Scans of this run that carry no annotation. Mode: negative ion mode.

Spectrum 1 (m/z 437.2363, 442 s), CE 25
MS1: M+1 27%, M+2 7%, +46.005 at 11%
99.925 = 5; 115.919 = 4; 116.928 = 16; 229.081 = 4; 301.221 = 3; 437.236 = 100

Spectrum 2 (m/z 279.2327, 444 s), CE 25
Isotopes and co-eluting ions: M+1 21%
220.049 = 1; 279.233 = 100

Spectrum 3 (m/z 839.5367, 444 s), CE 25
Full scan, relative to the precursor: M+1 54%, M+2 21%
75.008 = 12; 85.028 = 4; 95.012 = 3; 99.007 = 3; 113.023 = 20; 117.017 = 2; 129.018 = 2; 175.024 = 5; 176.064 = 2; 279.233 = 66; 281.248 = 36; 283.242 = 6; 301.227 = 3; 303.233 = 9; 304.236 = 5; 327.234 = 15; 335.251 = 2; 497.911 = 2; 508.343 = 2; 511.292 = 6; 529.304 = 11; 546.236 = 2; 559.290 = 5; 577.302 = 6; 632.370 = 2; 771.519 = 37; 789.527 = 4; 839.531 = 100

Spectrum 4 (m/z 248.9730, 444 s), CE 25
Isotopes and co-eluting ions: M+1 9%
112.985 = 2; 154.973 = 1; 248.973 = 100

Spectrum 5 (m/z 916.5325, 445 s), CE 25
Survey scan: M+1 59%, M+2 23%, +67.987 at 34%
112.985 = 100; 122.111 = 2; 168.043 = 3; 648.556 = 4; 732.383 = 3; 880.668 = 3

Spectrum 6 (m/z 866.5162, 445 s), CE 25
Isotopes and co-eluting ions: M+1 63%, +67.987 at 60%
112.985 = 100; 121.842 = 4; 205.083 = 4; 255.233 = 6; 279.233 = 7; 301.211 = 6; 343.225 = 7; 774.335 = 5

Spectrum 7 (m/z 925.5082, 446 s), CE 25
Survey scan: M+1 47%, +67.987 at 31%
152.995 = 8; 223.000 = 2; 241.011 = 13; 255.233 = 10; 277.122 = 5; 303.233 = 13; 327.232 = 2; 329.248 = 2; 391.225 = 8; 553.279 = 8; 857.518 = 100; 865.553 = 3

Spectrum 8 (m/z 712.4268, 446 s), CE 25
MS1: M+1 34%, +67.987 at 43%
76.933 = 2; 111.081 = 4; 115.918 = 2; 159.940 = 2; 249.186 = 4; 253.218 = 3; 255.232 = 100; 278.220 = 4; 484.911 = 3; 499.387 = 3

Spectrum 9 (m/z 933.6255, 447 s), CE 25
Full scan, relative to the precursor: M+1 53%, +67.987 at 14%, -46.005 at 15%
130.032 = 3; 146.081 = 13; 147.059 = 2; 217.119 = 8; 259.113 = 2; 277.123 = 100; 626.518 = 3; 627.497 = 6; 686.523 = 8; 887.612 = 5

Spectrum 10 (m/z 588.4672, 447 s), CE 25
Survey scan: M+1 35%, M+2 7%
90.078 = 1; 147.114 = 1; 152.822 = 1; 179.100 = 1; 268.128 = 1; 301.220 = 5; 303.232 = 5; 347.668 = 1; 528.307 = 2; 588.467 = 100

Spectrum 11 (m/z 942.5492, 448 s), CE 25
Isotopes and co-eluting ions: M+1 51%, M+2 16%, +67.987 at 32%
112.985 = 100; 230.180 = 2; 279.232 = 2; 301.220 = 2; 303.235 = 3; 374.699 = 2; 801.512 = 2; 814.527 = 3; 857.510 = 6; 858.526 = 8

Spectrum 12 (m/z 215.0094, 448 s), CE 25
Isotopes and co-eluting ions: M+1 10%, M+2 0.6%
214.961 = 1; 214.970 = 1; 215.009 = 100; 215.048 = 1; 215.059 = 1; 215.128 = 1

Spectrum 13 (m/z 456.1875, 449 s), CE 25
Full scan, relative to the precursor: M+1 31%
101.923 = 44; 111.081 = 63; 237.758 = 47; 301.199 = 100; 301.238 = 75; 334.756 = 45

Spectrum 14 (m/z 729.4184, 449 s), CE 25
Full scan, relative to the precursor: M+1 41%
83.093 = 79; 88.963 = 86; 115.895 = 82; 144.887 = 89; 157.004 = 86; 373.453 = 100; 600.756 = 81; 679.653 = 87

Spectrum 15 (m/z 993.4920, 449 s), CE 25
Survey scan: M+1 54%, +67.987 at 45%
110.935 = 5; 125.974 = 3; 150.022 = 3; 152.995 = 6; 164.184 = 3; 168.047 = 3; 241.012 = 8; 255.233 = 12; 259.022 = 4; 301.236 = 9; 303.232 = 14; 391.225 = 7; 452.294 = 3; 467.311 = 4; 553.284 = 7; 673.148 = 4; 857.519 = 100; 968.473 = 4

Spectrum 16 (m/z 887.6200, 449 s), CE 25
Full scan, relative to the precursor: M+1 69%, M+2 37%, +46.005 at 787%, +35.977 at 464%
130.033 = 4; 146.081 = 13; 147.059 = 3; 217.119 = 9; 259.112 = 3; 277.123 = 100; 626.514 = 3; 627.504 = 7; 686.520 = 4

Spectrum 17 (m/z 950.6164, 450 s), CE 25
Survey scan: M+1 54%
99.131 = 50; 100.892 = 43; 233.944 = 39; 301.204 = 90; 301.243 = 100; 402.462 = 51; 450.814 = 44; 460.652 = 47; 625.145 = 44

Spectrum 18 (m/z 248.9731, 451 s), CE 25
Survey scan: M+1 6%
248.911 = 1; 248.973 = 100; 249.034 = 1; 249.150 = 1

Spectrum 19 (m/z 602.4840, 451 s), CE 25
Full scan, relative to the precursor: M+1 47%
212.101 = 1; 213.927 = 1; 239.830 = 1; 256.714 = 1; 301.216 = 4; 440.663 = 1; 470.291 = 1; 575.177 = 1; 602.483 = 100

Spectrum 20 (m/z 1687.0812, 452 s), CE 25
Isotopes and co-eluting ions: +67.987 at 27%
78.958 = 4; 95.280 = 4; 95.391 = 4; 152.995 = 5; 223.001 = 4; 226.899 = 3; 241.012 = 19; 255.233 = 18; 256.235 = 4; 297.037 = 2; 301.204 = 2; 301.236 = 2; 303.232 = 19; 304.237 = 4; 391.227 = 10; 392.231 = 3; 553.277 = 9; 554.283 = 4; 571.291 = 2; 857.519 = 100; 857.800 = 3; 858.523 = 93; 1194.568 = 2

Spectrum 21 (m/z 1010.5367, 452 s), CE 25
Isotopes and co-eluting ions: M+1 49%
98.121 = 3; 112.985 = 100; 180.973 = 8; 187.971 = 3; 242.991 = 3; 265.183 = 3; 301.209 = 9; 301.248 = 6; 321.034 = 3; 552.770 = 4; 814.546 = 4

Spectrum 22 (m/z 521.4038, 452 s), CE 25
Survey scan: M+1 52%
90.031 = 4; 143.986 = 3; 521.403 = 100

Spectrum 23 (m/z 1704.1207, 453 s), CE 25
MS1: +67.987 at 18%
90.504 = 4; 90.615 = 4; 100.071 = 4; 140.245 = 4; 161.878 = 3; 165.814 = 4; 168.833 = 4; 178.910 = 4; 224.070 = 4; 227.359 = 5; 227.382 = 8; 279.233 = 54; 280.237 = 12; 281.232 = 3; 283.244 = 31; 284.246 = 6; 288.718 = 4; 301.220 = 6; 303.233 = 21; 327.233 = 73; 328.236 = 23; 420.892 = 4; 504.312 = 16; 622.475 = 4; 814.541 = 100; 815.542 = 89; 834.153 = 4; 857.520 = 9

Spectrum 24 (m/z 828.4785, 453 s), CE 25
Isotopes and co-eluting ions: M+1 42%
140.011 = 8; 144.903 = 3; 196.037 = 7; 217.846 = 4; 253.217 = 73; 255.233 = 4; 283.243 = 36; 301.232 = 10; 303.231 = 5; 304.237 = 8; 305.237 = 4; 327.233 = 100; 391.221 = 3; 450.262 = 22; 506.999 = 4; 760.492 = 90; 768.539 = 10; 828.483 = 14

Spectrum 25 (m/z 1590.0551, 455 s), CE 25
78.667 = 4; 78.958 = 4; 118.000 = 4; 120.128 = 3; 139.017 = 4; 140.011 = 7; 156.493 = 4; 189.192 = 4; 196.037 = 5; 229.197 = 5; 253.217 = 65; 283.243 = 40; 301.227 = 26; 303.232 = 16; 327.191 = 6; 327.233 = 100; 450.263 = 21; 760.493 = 100; 810.526 = 18; 1013.041 = 5

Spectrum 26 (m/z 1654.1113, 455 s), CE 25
83.974 = 7; 91.250 = 6; 142.559 = 7; 157.139 = 6; 253.217 = 26; 266.289 = 7; 279.233 = 20; 283.243 = 16; 303.233 = 100; 304.237 = 31; 327.233 = 30; 328.234 = 11; 364.741 = 8; 478.291 = 9; 595.378 = 9; 764.525 = 47; 765.525 = 49; 814.538 = 57; 815.542 = 48

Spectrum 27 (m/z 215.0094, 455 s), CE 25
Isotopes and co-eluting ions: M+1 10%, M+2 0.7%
214.960 = 1; 215.009 = 100; 215.128 = 1

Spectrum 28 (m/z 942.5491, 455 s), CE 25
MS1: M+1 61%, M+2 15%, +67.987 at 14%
112.985 = 100; 137.124 = 2; 284.003 = 2; 301.227 = 3; 303.237 = 2; 814.519 = 3; 884.552 = 3

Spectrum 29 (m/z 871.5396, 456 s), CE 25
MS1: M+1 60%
152.994 = 5; 227.076 = 11; 255.027 = 14; 255.233 = 13; 276.211 = 5; 283.265 = 6; 284.269 = 9; 301.221 = 14; 302.227 = 5; 303.233 = 29; 319.228 = 17; 320.231 = 10; 329.249 = 12; 331.265 = 18; 461.426 = 5; 567.295 = 14; 811.567 = 39; 871.536 = 100

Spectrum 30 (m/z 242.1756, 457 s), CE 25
78.675 = 7; 126.226 = 8; 207.253 = 7; 225.148 = 16; 229.569 = 8; 242.175 = 100

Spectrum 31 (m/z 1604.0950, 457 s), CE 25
227.202 = 24; 253.218 = 30; 279.232 = 68; 301.233 = 53; 303.233 = 100; 327.231 = 26; 517.430 = 16; 594.274 = 18; 714.512 = 37; 715.511 = 30; 764.508 = 38; 765.527 = 63; 811.760 = 17; 814.538 = 37; 815.542 = 49; 885.403 = 19; 1077.189 = 18

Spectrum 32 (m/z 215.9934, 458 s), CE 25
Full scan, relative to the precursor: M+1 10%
144.008 = 2; 215.993 = 100

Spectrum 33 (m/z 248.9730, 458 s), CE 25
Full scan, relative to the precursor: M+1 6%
248.911 = 1; 248.973 = 100; 249.034 = 1

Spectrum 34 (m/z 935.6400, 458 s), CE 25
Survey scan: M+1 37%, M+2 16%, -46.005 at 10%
130.032 = 4; 146.082 = 12; 147.059 = 3; 217.119 = 4; 277.123 = 100; 301.218 = 3; 629.512 = 7; 688.533 = 4; 889.634 = 6

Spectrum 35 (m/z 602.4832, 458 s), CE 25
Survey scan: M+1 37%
260.209 = 1; 301.216 = 5; 381.707 = 2; 602.483 = 100

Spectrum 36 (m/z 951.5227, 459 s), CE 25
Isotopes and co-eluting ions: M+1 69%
144.899 = 4; 152.995 = 5; 241.011 = 8; 277.121 = 3; 281.248 = 9; 301.195 = 4; 301.230 = 8; 303.232 = 14; 417.242 = 8; 505.655 = 3; 579.293 = 6; 766.280 = 3; 883.536 = 100

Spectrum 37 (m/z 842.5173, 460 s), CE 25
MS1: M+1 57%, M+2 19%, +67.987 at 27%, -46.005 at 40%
112.985 = 100; 255.233 = 15; 279.232 = 3; 301.202 = 4; 301.239 = 4; 319.228 = 33; 480.310 = 12; 714.506 = 2; 782.537 = 27

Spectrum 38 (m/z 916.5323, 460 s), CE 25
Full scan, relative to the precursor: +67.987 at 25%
81.526 = 3; 87.652 = 3; 112.985 = 100; 127.431 = 3; 152.300 = 3; 196.270 = 3; 260.350 = 3; 301.219 = 11; 403.558 = 3; 441.937 = 3

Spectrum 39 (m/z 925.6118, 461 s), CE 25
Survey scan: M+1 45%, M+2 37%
110.929 = 4; 152.995 = 12; 205.834 = 4; 255.234 = 4; 277.123 = 100; 277.155 = 7; 301.205 = 9; 303.233 = 8; 391.221 = 4; 443.536 = 4; 553.281 = 6; 857.521 = 51; 897.872 = 5; 925.615 = 35

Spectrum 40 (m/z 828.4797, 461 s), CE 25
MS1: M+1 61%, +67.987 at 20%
78.089 = 5; 110.925 = 5; 122.078 = 5; 140.011 = 5; 152.995 = 10; 196.037 = 7; 229.194 = 9; 253.217 = 68; 255.232 = 13; 283.244 = 37; 301.209 = 11; 301.244 = 5; 303.232 = 11; 304.236 = 8; 305.241 = 8; 327.233 = 100; 391.225 = 11; 450.264 = 21; 513.519 = 5; 518.247 = 11; 760.494 = 86; 768.549 = 13; 802.411 = 5; 828.477 = 30

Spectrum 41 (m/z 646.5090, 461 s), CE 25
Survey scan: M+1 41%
78.005 = 2; 152.939 = 2; 223.893 = 2; 277.940 = 2; 301.207 = 2; 378.268 = 3; 646.510 = 100

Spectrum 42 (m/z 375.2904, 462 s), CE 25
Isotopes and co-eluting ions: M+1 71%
104.346 = 5; 159.385 = 6; 231.448 = 9; 269.822 = 5; 301.226 = 9; 375.291 = 100

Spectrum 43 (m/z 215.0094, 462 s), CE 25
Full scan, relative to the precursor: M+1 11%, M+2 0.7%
215.009 = 100; 215.049 = 1; 215.058 = 1; 215.127 = 1

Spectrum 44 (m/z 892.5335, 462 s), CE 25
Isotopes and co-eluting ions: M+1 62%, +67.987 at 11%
78.958 = 3; 96.968 = 2; 112.985 = 47; 140.127 = 1; 152.995 = 10; 223.128 = 2; 229.197 = 2; 250.770 = 2; 255.233 = 35; 264.065 = 2; 281.228 = 5; 283.242 = 13; 301.216 = 6; 303.234 = 2; 325.217 = 4; 327.232 = 28; 391.227 = 16; 409.235 = 4; 456.769 = 2; 498.811 = 2; 582.304 = 3; 620.512 = 2; 677.871 = 1; 712.298 = 2; 760.494 = 7; 830.536 = 3; 892.536 = 100

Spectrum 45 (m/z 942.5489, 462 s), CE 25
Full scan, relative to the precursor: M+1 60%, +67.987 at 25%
112.985 = 100; 229.948 = 6; 247.174 = 4; 488.304 = 4

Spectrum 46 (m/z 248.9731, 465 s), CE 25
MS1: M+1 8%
248.973 = 100; 249.034 = 1; 249.149 = 1

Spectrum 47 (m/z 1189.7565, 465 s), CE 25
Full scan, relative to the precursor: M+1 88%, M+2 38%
205.159 = 5; 231.175 = 4; 233.154 = 43; 257.154 = 15; 301.221 = 4; 893.561 = 2; 913.585 = 23; 955.596 = 7; 971.588 = 3; 983.587 = 3; 1171.745 = 72; 1172.052 = 2; 1189.756 = 100

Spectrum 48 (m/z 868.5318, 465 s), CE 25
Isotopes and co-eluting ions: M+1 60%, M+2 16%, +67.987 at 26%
112.985 = 100; 279.234 = 3; 301.236 = 2; 303.232 = 3; 319.227 = 2; 740.520 = 3; 808.543 = 3; 868.534 = 4

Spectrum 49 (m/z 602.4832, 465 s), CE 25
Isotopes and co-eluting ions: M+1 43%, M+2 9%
190.842 = 1; 230.917 = 1; 602.483 = 100

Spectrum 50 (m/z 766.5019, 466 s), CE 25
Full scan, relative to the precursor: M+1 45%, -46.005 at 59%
78.958 = 2; 168.006 = 2; 168.042 = 4; 253.216 = 3; 254.221 = 2; 255.233 = 33; 259.244 = 6; 279.233 = 2; 303.233 = 100; 304.236 = 2; 480.275 = 7; 706.557 = 21; 766.507 = 65

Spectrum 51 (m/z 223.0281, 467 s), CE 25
81.109 = 4; 130.101 = 5; 162.893 = 5; 179.071 = 10; 179.107 = 12; 181.123 = 8; 223.028 = 100

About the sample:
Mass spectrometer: Thermo Q Exactive Plus Orbitrap
Study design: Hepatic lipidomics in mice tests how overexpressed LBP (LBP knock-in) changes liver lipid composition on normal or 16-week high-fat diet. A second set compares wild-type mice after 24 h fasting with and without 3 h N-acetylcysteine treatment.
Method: negative mode, reversed phase C18
Run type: pooled QC
Sample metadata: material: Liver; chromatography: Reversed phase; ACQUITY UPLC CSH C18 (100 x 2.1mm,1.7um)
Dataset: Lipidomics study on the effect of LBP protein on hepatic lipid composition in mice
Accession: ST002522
